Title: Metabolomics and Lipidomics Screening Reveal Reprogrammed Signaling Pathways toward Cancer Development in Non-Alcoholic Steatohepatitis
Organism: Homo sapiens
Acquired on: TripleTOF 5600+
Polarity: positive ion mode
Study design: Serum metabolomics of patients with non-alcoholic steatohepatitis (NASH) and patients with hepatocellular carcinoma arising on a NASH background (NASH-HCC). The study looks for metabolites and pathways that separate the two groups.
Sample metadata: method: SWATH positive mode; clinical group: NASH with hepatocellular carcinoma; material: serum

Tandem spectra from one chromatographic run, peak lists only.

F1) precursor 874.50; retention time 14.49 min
peak_mz	relative abundance
120.082	266
136.076	207
409.165	500
414.303	216
416.213	323
425.137	999
426.145	289
450.323	339
488.280	209
858.474	214

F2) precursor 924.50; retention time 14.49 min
peak_mz	relative abundance
120.081	477
136.076	356
248.126	305
398.202	303
416.214	849
417.214	238
472.304	387
488.279	999
489.272	326
702.338	430

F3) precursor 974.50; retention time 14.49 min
peak_mz	relative abundance
120.080	382
136.076	341
248.124	330
288.155	256
416.215	999
645.321	246
684.324	263
702.341	477
703.341	232
815.421	229

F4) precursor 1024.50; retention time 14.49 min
peak_mz	relative abundance
120.081	264
136.077	231
147.077	241
248.126	286
288.156	272
398.202	162
416.215	999
417.217	286
702.345	452
703.343	203

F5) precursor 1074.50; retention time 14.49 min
peak_mz	relative abundance
248.126	319
288.156	313
398.203	230
416.217	999
417.216	244
702.341	391
1052.057	420
1054.533	218
1054.787	229
1063.493	216

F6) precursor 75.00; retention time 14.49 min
peak_mz	relative abundance
53.002	209
53.038	110
54.039	68
55.055	69
59.049	999
61.031	65
65.037	82
69.043	169
72.044	57
72.079	57

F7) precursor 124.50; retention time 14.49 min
peak_mz	relative abundance
58.064	580
59.049	999
65.038	409
72.081	252
73.063	661
77.039	370
103.051	278
114.090	316
118.085	930
122.093	373

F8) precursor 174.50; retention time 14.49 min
peak_mz	relative abundance
135.101	274
145.074	247
149.023	654
149.117	296
155.108	370
158.154	999
159.074	313
162.103	284
163.037	270
170.095	276

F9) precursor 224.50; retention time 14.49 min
peak_mz	relative abundance
81.070	201
129.067	213
145.100	235
149.023	773
159.068	270
205.157	999
207.173	196
213.149	183
217.106	195
220.180	284

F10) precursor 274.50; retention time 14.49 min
peak_mz	relative abundance
121.029	41
149.024	999
150.028	130
205.089	98
256.303	85
271.246	73

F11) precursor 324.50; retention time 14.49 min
peak_mz	relative abundance
95.087	77
113.060	134
121.103	63
147.118	61
261.221	61
279.234	999
280.238	232
297.244	135
314.267	59
314.343	146

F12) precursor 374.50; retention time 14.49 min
peak_mz	relative abundance
105.068	999
106.072	92
121.063	164
147.063	42
353.207	59
357.278	115

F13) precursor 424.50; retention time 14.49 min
peak_mz	relative abundance
105.068	977
121.063	999
267.122	330
339.267	234
387.178	526
388.183	350
409.161	677
410.165	312
414.299	862
415.303	332

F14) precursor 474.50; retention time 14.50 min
peak_mz	relative abundance
321.257	130
339.268	201
414.299	999
415.303	618
416.306	111
432.310	197
433.312	121
450.319	234
451.326	129
472.302	398

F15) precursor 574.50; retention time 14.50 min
peak_mz	relative abundance
180.103	457
301.157	999
302.160	188
303.173	190
466.236	491
526.235	262
541.396	194
558.405	372
559.210	379
572.412	230

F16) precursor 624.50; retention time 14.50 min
peak_mz	relative abundance
221.084	262
355.067	915
601.302	231
610.177	999
611.179	780
611.290	426
612.191	441
613.177	274
613.295	596
615.320	410

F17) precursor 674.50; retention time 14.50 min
peak_mz	relative abundance
189.165	117
207.175	117
285.188	435
302.215	999
303.218	205
304.212	115
526.231	163
651.348	119
654.340	115
658.318	131

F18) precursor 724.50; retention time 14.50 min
peak_mz	relative abundance
357.276	273
409.161	999
425.131	338
702.329	395
703.332	505
711.391	282
713.380	263
717.221	317
717.329	451
720.400	271

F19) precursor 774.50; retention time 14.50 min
peak_mz	relative abundance
267.124	50
357.277	55
387.182	477
388.185	149
404.207	262
405.208	72
409.162	999
410.165	381
411.168	65
425.133	55

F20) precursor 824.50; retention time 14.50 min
peak_mz	relative abundance
425.134	999
426.140	539
427.138	187
428.138	44

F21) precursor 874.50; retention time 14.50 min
peak_mz	relative abundance
120.081	220
409.162	537
414.300	222
416.210	323
425.136	999
426.141	296
450.317	318
472.303	185
488.280	247
702.337	267

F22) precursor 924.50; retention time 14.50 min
peak_mz	relative abundance
120.079	361
136.073	262
416.215	680
450.318	335
472.302	303
488.272	999
489.275	279
702.330	320
921.619	404
922.624	352

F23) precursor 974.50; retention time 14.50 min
peak_mz	relative abundance
120.081	383
136.076	349
147.076	229
248.125	317
288.158	231
398.207	247
416.215	999
417.220	246
702.340	538
703.343	214

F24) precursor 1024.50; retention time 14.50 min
peak_mz	relative abundance
120.081	242
136.076	195
147.077	185
248.125	288
288.155	282
398.203	221
416.214	999
417.216	208
544.271	160
702.345	400

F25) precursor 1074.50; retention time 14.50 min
peak_mz	relative abundance
136.076	227
248.123	291
288.156	346
416.214	999
702.347	536
1051.493	244
1052.063	333
1053.209	241
1054.473	259
1059.185	239

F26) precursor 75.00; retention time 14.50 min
peak_mz	relative abundance
53.002	193
53.041	56
56.051	70
58.060	72
59.049	999
60.049	154
60.082	73
61.035	85
65.039	95
69.043	136

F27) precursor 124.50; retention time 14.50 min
peak_mz	relative abundance
58.065	809
59.049	677
65.037	384
77.037	388
91.051	355
93.060	367
106.063	375
118.086	999
121.026	383
122.094	383

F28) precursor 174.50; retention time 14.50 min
peak_mz	relative abundance
73.063	318
115.055	333
128.059	317
135.042	441
135.103	309
149.023	640
152.141	280
156.079	360
158.151	999
170.094	484

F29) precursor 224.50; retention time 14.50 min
peak_mz	relative abundance
95.086	230
149.025	999
203.131	263
205.160	811
206.161	338
207.167	223
208.176	274
213.148	480
219.178	222
220.188	297

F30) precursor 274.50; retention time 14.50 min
peak_mz	relative abundance
81.070	40
121.028	45
121.065	44
149.024	999
150.027	119
201.048	49
205.087	55
256.301	63
261.223	43
271.243	64

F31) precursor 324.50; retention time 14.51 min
peak_mz	relative abundance
81.069	103
95.084	102
107.082	67
113.059	197
121.101	75
261.220	81
279.231	999
280.236	287
297.240	146
314.342	150

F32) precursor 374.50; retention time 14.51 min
peak_mz	relative abundance
105.069	999
106.072	91
121.064	173
149.022	42
353.207	70
357.278	106

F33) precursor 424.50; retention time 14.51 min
peak_mz	relative abundance
105.068	999
121.063	878
122.065	468
267.122	329
387.177	528
388.182	304
409.160	636
410.166	371
414.298	838
415.303	242

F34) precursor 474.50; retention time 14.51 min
peak_mz	relative abundance
321.258	115
339.269	189
414.300	999
415.306	687
416.306	121
432.313	235
433.317	121
450.324	230
451.327	113
472.305	382

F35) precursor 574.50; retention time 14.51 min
peak_mz	relative abundance
180.101	531
301.154	999
303.166	303
466.235	613
526.233	237
555.256	212
558.428	350
559.213	369
560.217	197
572.389	227

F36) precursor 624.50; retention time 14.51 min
peak_mz	relative abundance
355.070	755
601.300	332
610.183	999
611.187	817
611.261	376
612.180	366
613.179	274
613.315	473
615.300	280
617.328	371

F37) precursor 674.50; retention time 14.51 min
peak_mz	relative abundance
207.175	157
285.188	410
302.215	999
303.217	253
526.237	183
527.233	97
651.350	217
652.371	132
655.283	101
657.229	109

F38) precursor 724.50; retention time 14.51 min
peak_mz	relative abundance
357.281	145
409.164	999
410.171	321
425.136	512
701.244	161
701.370	195
702.354	266
703.327	253
708.398	146
711.450	142

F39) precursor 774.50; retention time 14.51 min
peak_mz	relative abundance
357.281	51
387.180	404
388.182	131
404.207	247
405.210	75
409.162	999
410.166	298
411.167	47
425.134	72

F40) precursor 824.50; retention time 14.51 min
peak_mz	relative abundance
425.133	999
426.139	366
427.137	446

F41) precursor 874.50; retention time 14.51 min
peak_mz	relative abundance
120.080	361
136.075	245
248.124	208
409.160	695
416.213	498
425.136	999
426.134	313
450.321	347
702.337	219
858.471	282

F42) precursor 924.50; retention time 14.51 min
peak_mz	relative abundance
120.080	523
136.075	448
248.127	380
398.205	351
416.216	999
472.302	268
488.279	763
489.281	261
702.344	417
921.615	480

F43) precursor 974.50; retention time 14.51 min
peak_mz	relative abundance
120.080	377
136.076	356
147.076	204
248.124	339
288.154	280
398.198	267
416.214	999
417.216	257
702.344	462
703.338	211

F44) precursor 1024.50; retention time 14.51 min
peak_mz	relative abundance
120.080	275
136.075	267
248.124	310
288.155	281
398.201	215
416.212	999
417.216	254
645.316	185
702.332	402
703.346	223

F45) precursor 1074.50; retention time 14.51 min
peak_mz	relative abundance
120.080	201
248.122	279
288.154	331
416.213	999
417.218	214
702.338	425
1052.214	260
1052.424	235
1054.548	319
1055.550	237

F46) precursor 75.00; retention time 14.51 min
peak_mz	relative abundance
51.022	85
53.002	215
53.038	203
58.068	50
59.050	999
60.050	76
60.082	56
61.032	107
69.046	118
70.065	73

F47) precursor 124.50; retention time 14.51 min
peak_mz	relative abundance
58.066	661
59.049	999
59.073	299
65.039	853
73.066	352
77.039	530
91.055	312
107.073	338
118.087	845
121.027	340

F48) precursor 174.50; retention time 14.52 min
peak_mz	relative abundance
73.064	291
93.070	312
95.085	304
117.068	319
135.046	466
149.024	772
158.155	999
163.125	299
170.104	330
171.141	308

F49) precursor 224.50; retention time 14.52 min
peak_mz	relative abundance
133.099	244
141.002	214
145.101	240
149.024	979
159.066	277
193.162	249
205.159	999
214.091	222
219.176	218
220.187	337

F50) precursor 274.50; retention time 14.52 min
peak_mz	relative abundance
67.054	44
81.070	46
121.064	59
121.101	47
149.023	999
150.025	104
201.048	61
205.087	74
256.300	46
271.241	105

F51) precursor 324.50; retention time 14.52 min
peak_mz	relative abundance
81.069	76
95.084	86
113.059	147
261.221	102
279.231	999
280.235	300
285.186	81
297.243	147
314.274	69
314.339	157

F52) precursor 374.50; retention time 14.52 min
peak_mz	relative abundance
105.069	999
106.073	105
121.065	149
129.055	41
353.206	70
357.281	100

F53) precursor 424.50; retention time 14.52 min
peak_mz	relative abundance
105.070	999
121.066	888
147.067	222
267.125	357
387.181	560
388.187	336
409.165	694
410.171	328
414.303	856
415.308	284

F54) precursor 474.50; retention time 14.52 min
peak_mz	relative abundance
321.259	76
339.270	149
414.303	718
415.308	999
416.312	95
432.314	174
433.317	87
450.325	174
451.329	95
472.307	341

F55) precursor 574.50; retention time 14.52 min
peak_mz	relative abundance
180.100	623
301.153	999
302.156	208
303.167	357
466.229	478
467.235	173
526.231	165
541.392	167
558.421	284
559.206	389

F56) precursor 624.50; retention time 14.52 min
peak_mz	relative abundance
355.067	617
601.300	228
610.180	999
611.188	567
611.278	391
612.184	440
613.304	298
614.281	253
615.315	274
617.328	290

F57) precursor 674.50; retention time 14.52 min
peak_mz	relative abundance
207.176	127
285.190	406
302.218	999
303.220	240
409.164	152
526.238	164
651.351	277
652.354	143
663.330	147
665.220	124

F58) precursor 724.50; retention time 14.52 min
peak_mz	relative abundance
409.160	999
416.213	356
425.136	535
701.360	256
702.339	806
703.350	403
706.355	245
708.416	303
717.354	332
721.432	294

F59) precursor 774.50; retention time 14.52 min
peak_mz	relative abundance
357.278	59
387.181	361
388.184	103
404.208	186
405.215	50
409.163	999
410.167	271
425.136	58
472.301	43

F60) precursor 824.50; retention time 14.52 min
peak_mz	relative abundance
425.136	999
426.142	390
427.140	181

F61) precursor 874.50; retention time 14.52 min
peak_mz	relative abundance
120.081	456
136.075	360
248.124	235
398.199	256
409.165	583
414.303	270
416.217	670
425.138	999
450.328	302
702.343	376

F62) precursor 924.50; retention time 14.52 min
peak_mz	relative abundance
120.081	536
136.076	463
248.126	417
398.203	368
416.215	999
450.319	314
488.277	987
702.339	549
900.627	369
921.608	437

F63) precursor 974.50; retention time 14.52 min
peak_mz	relative abundance
120.081	382
136.076	280
147.079	226
248.125	362
288.155	251
416.215	999
417.220	232
702.350	417
703.339	216
815.425	237

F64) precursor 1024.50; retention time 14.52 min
peak_mz	relative abundance
120.082	249
136.077	216
248.127	317
288.156	272
398.202	224
416.216	999
417.218	293
684.331	210
702.340	470
703.347	222

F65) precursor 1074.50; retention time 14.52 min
peak_mz	relative abundance
248.127	239
288.156	335
398.203	206
416.216	999
417.219	281
702.339	414
1051.713	278
1051.976	206
1052.603	225
1059.020	225

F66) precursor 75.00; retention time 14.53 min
peak_mz	relative abundance
51.020	60
53.001	189
53.038	116
59.047	999
60.051	59
65.035	81
67.053	109
69.043	160
70.066	56
73.062	57

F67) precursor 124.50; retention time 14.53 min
peak_mz	relative abundance
58.066	625
59.050	826
65.039	400
73.065	503
77.040	312
91.055	316
118.086	999
120.083	336
121.028	362
122.100	310

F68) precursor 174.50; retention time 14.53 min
peak_mz	relative abundance
84.962	352
107.084	445
117.071	351
130.068	369
135.098	525
149.023	806
153.084	400
158.098	364
158.154	999
163.122	500

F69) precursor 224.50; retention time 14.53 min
peak_mz	relative abundance
93.069	204
95.087	194
133.099	173
145.101	253
149.023	717
159.068	322
165.062	183
205.159	999
217.107	238
220.184	285

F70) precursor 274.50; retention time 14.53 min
peak_mz	relative abundance
81.069	54
93.069	55
95.085	42
121.063	66
149.022	999
150.025	127
205.085	75
256.299	54
261.218	48
271.239	70

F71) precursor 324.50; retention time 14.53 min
peak_mz	relative abundance
81.069	74
95.084	74
113.059	151
133.099	71
207.174	57
261.225	84
279.232	999
280.237	285
297.243	218
314.344	129

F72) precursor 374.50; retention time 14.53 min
peak_mz	relative abundance
105.070	999
106.074	124
121.066	150
353.209	78
357.281	95

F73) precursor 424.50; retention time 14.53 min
peak_mz	relative abundance
105.069	999
121.065	878
147.066	197
267.124	341
387.180	535
388.186	377
409.163	591
410.168	240
414.301	742
415.307	229

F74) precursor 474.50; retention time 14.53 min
peak_mz	relative abundance
321.258	133
339.270	172
414.300	999
415.305	531
416.307	98
432.312	206
433.315	126
450.322	247
451.326	113
472.303	385

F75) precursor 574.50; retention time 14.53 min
peak_mz	relative abundance
180.101	616
301.155	999
302.161	220
303.170	354
466.232	478
467.230	170
526.227	315
558.423	303
559.208	260
572.404	220

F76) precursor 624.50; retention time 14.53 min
peak_mz	relative abundance
221.085	264
327.111	301
355.071	705
601.306	262
610.192	999
611.194	801
611.270	453
612.185	363
615.321	577
617.341	261

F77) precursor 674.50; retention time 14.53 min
peak_mz	relative abundance
285.191	448
302.216	999
303.221	196
409.165	131
429.094	147
526.234	179
651.346	300
652.359	169
653.349	118
657.305	204

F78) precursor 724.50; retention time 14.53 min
peak_mz	relative abundance
409.162	999
410.170	353
425.135	570
426.146	120
708.416	192
709.429	108
713.283	104
717.345	176
718.229	154
718.365	105

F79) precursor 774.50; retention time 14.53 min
peak_mz	relative abundance
267.121	48
357.278	45
387.180	320
388.184	103
404.209	120
409.161	999
410.167	463
411.170	54
425.134	51
758.214	43

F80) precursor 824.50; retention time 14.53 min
peak_mz	relative abundance
425.136	999
426.140	429
427.137	271
811.306	46

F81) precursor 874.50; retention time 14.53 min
peak_mz	relative abundance
120.082	259
136.077	205
409.167	488
410.168	139
416.218	373
425.139	999
426.140	296
450.326	248
702.347	250
858.475	202

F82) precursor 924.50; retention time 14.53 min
peak_mz	relative abundance
120.082	473
136.078	372
248.125	377
398.201	282
416.216	999
450.326	352
488.278	821
489.286	262
702.345	589
921.623	297

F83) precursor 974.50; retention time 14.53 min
peak_mz	relative abundance
120.082	389
136.077	351
147.078	211
248.128	355
288.158	256
398.204	250
416.218	999
417.220	219
684.334	200
702.349	432

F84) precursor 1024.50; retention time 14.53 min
peak_mz	relative abundance
120.082	252
136.076	217
147.076	180
248.125	304
288.155	292
398.202	180
416.217	999
417.223	250
702.345	456
815.420	209

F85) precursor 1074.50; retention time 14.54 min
peak_mz	relative abundance
248.124	241
288.156	314
416.216	999
417.220	240
702.333	391
703.339	207
1052.233	263
1053.400	189
1054.410	199
1054.531	187

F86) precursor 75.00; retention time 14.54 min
peak_mz	relative abundance
50.016	45
53.004	156
53.039	46
55.054	53
56.051	83
59.050	999
60.048	50
61.036	61
70.067	112
72.082	47

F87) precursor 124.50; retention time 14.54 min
peak_mz	relative abundance
58.066	462
59.051	629
65.039	604
73.065	361
77.040	255
91.055	235
108.081	247
116.061	237
118.087	999
121.030	533

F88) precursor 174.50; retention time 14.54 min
peak_mz	relative abundance
59.050	377
105.070	365
117.062	412
133.097	382
135.044	354
135.101	334
149.021	999
158.153	937
162.112	452
163.128	637

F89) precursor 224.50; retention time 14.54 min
peak_mz	relative abundance
149.023	613
159.064	313
161.095	216
195.132	247
205.159	999
207.169	220
209.157	184
213.150	263
217.104	204
220.183	489

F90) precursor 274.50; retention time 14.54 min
peak_mz	relative abundance
121.030	41
149.025	999
150.027	107
205.088	69
256.303	72
271.244	67

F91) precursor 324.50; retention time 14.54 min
peak_mz	relative abundance
81.071	50
95.087	57
113.061	127
261.223	87
279.234	999
280.237	325
297.245	168
309.206	52
314.272	61
314.341	173

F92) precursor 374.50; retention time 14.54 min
peak_mz	relative abundance
105.071	999
106.074	154
119.051	72
121.067	247
129.056	59
147.067	59
149.025	60
353.210	96
357.282	117
358.285	46

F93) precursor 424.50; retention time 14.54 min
peak_mz	relative abundance
105.069	999
121.065	875
267.123	332
339.271	210
387.180	545
388.184	417
409.163	702
410.169	195
414.300	852
415.305	309

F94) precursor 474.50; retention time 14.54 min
peak_mz	relative abundance
321.257	108
339.268	183
414.299	999
415.304	572
416.304	120
432.310	212
433.311	104
450.321	211
451.324	101
472.304	358

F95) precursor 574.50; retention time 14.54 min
peak_mz	relative abundance
180.104	613
301.156	999
303.170	486
466.232	500
526.233	284
541.392	237
557.300	257
558.424	352
559.207	524
572.402	232

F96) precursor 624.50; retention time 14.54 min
peak_mz	relative abundance
355.070	744
601.305	263
602.295	239
606.301	220
610.182	999
611.184	517
611.268	523
612.185	290
613.297	423
617.275	259

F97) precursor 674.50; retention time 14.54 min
peak_mz	relative abundance
285.192	359
302.216	999
303.220	251
409.163	253
425.126	125
526.229	164
651.350	219
653.344	202
657.291	428
659.388	138

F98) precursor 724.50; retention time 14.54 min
peak_mz	relative abundance
409.161	999
410.161	243
425.135	648
426.134	153
702.356	245
705.335	145
708.410	199
717.231	146
717.353	188
718.333	142

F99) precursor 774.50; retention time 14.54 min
peak_mz	relative abundance
387.180	270
388.181	73
404.206	156
405.210	42
409.161	999
410.165	316
411.166	42
759.225	41

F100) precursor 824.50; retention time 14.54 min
peak_mz	relative abundance
425.137	999
426.143	328
427.139	152
